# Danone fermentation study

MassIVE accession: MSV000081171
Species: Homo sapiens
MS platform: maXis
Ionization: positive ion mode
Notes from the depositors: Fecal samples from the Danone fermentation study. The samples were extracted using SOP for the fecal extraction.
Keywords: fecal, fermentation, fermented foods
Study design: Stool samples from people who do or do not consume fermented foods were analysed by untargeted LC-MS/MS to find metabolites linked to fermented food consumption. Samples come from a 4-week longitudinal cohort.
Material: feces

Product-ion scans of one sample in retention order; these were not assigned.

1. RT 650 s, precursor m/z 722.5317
mz,RA
87.0437,53
99.0802,67
117.0920,66
157.1228,49
175.1324,47
186.1240,85
244.1668,64
247.8310,50
267.1762,40
273.1907,46
302.2040,46
325.2231,72
363.9194,55
389.2523,46
409.2686,64
438.2882,52
438.7927,49
447.2954,80
467.3104,56
496.3284,51
496.8322,48
505.3320,44
524.3577,44
554.8757,51
563.3766,43
621.4097,46
685.4337,100

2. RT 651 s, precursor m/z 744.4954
mz,RA
87.0415,20
99.0814,13
115.0762,9
175.1358,8
177.1197,13
196.8313,8
270.9835,9
376.8466,9
390.9281,11
435.9042,8
457.2803,9
561.9112,9
601.3968,10
615.5725,10
677.4103,15
681.4526,8
706.4186,10
725.1360,13
725.4185,14
725.4944,100
725.6158,9
725.8401,79
726.1041,13
726.1629,24
726.5082,15
741.1783,10
741.5085,8
742.5053,24
742.8446,28
744.4955,69

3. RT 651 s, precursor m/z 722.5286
mz,RA
87.0427,58
99.0802,32
101.0946,35
117.0912,100
157.1231,38
175.1315,42
233.1760,57
247.8281,38
286.8557,51
305.8728,65
325.2177,32
380.2521,41
380.7520,32
383.2652,38
389.2471,34
438.2908,36
447.2857,45
467.3160,67
505.3342,86
525.3500,48
583.3864,31
621.4086,39
677.4292,36
679.4570,39
685.4327,84
718.8381,36

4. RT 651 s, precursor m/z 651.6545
mz,RA
136.1239,1
177.1143,1
186.1245,1
216.9267,1
226.9566,2
299.8610,2
302.6996,1
331.9640,1
335.2165,1
337.0415,3
337.1046,100
338.1073,15
339.1118,4
343.1648,1
354.9913,1
458.8197,2
467.8034,1
512.9896,2
530.8265,1
582.9477,2
629.0960,1
648.1126,3
648.4403,10
648.5776,1
648.7713,3
649.0875,2
649.2987,1
649.4327,5
650.1192,1

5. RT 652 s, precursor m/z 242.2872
mz,RA
85.1013,100
90.9781,68
179.9836,29

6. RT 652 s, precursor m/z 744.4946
mz,RA
87.0430,11
115.0767,7
117.0902,8
174.9573,8
200.1261,7
226.9526,11
301.1660,7
305.0166,7
305.8701,8
314.9492,8
314.9765,7
337.0963,10
385.2538,11
662.7131,8
711.4368,7
715.3262,9
725.1537,7
725.4979,36
725.8304,67
726.1758,22
729.1573,7
741.1894,13
741.2651,7
741.9890,13
742.5081,30
742.8423,30
744.4918,100

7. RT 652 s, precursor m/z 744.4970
mz,RA
81.0294,7
87.0445,7
88.0456,6
214.1477,10
226.9518,8
258.1570,7
264.1753,6
268.2025,6
307.1578,5
686.1302,5
700.5744,8
724.2544,9
724.6174,6
725.1577,5
725.3436,7
725.5005,70
725.8355,67
726.1689,20
726.5037,25
737.2016,9
741.4952,12
742.4476,9
742.5005,11
742.5396,11
742.8423,18
744.4963,100

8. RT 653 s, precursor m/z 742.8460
mz,RA
87.0442,57
185.1174,31
200.1185,24
285.8530,26
337.1110,26
351.2223,23
365.1403,23
539.8497,37
604.9342,26
644.4437,23
651.2676,29
687.1232,24
687.4755,28
725.4971,84
725.8188,53
726.1651,35
739.1674,22
739.2561,47
739.8216,23
740.1251,30
740.8514,22
741.2048,23
742.8433,100

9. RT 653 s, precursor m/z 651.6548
mz,RA
101.0697,2
131.0932,2
158.0272,1
176.1288,2
183.0947,1
270.9672,2
276.1601,1
294.9997,1
312.0107,1
312.3210,2
329.3353,1
336.9751,1
337.1041,100
337.1722,3
337.6673,2
338.0612,2
338.1083,34
339.1102,2
353.1828,1
358.2641,1
365.1334,1
367.3590,1
421.2159,1
489.0519,2
514.8503,1
518.9700,1
547.3830,2
612.4681,2
613.0781,2
620.4066,1
647.6386,2
648.1050,6
648.4384,12
648.7761,2
649.4428,8
649.5479,1

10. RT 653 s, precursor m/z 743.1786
mz,RA
87.0456,35
100.0833,21
117.0944,28
158.9676,25
203.1278,24
258.1738,29
433.1219,21
488.1869,22
567.3820,22
597.3727,29
628.5762,29
686.4818,25
700.7993,24
707.4589,38
725.5075,62
725.8235,55
726.1672,100
739.2800,22
741.1918,22
741.4831,40
743.1775,27

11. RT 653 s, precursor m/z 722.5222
mz,RA
81.0319,41
99.0786,53
117.0912,100
175.1321,48
215.1434,50
233.1740,40
247.8305,72
273.1885,62
325.2188,78
380.2511,70
389.2513,70
409.2686,71
429.2839,59
438.2890,51
447.2894,62
467.3109,62
467.8105,49
496.3249,46
505.3407,60
525.3569,43
525.8520,40
621.4106,55
679.4615,45
680.4637,45
685.4350,44
686.4406,45
720.4994,42

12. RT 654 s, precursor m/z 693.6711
mz,RA
101.0709,100
102.0716,16
207.1808,7
226.9534,9
226.9862,9
239.0774,8
241.0429,7
242.2751,8
286.0075,7
310.3198,12
321.8609,7
327.3338,12
343.2139,7
353.1625,7
383.1865,10
404.8976,8
457.2084,7
473.3119,11
488.9257,10
496.8329,9
574.8784,7
584.8995,11
594.6168,10
650.9948,7
661.4343,10
663.7010,9
675.4678,7
675.9405,7
679.9783,10
680.7191,10
690.4743,31
691.0163,9
691.4560,98
691.6202,9
691.7367,8
691.9314,11
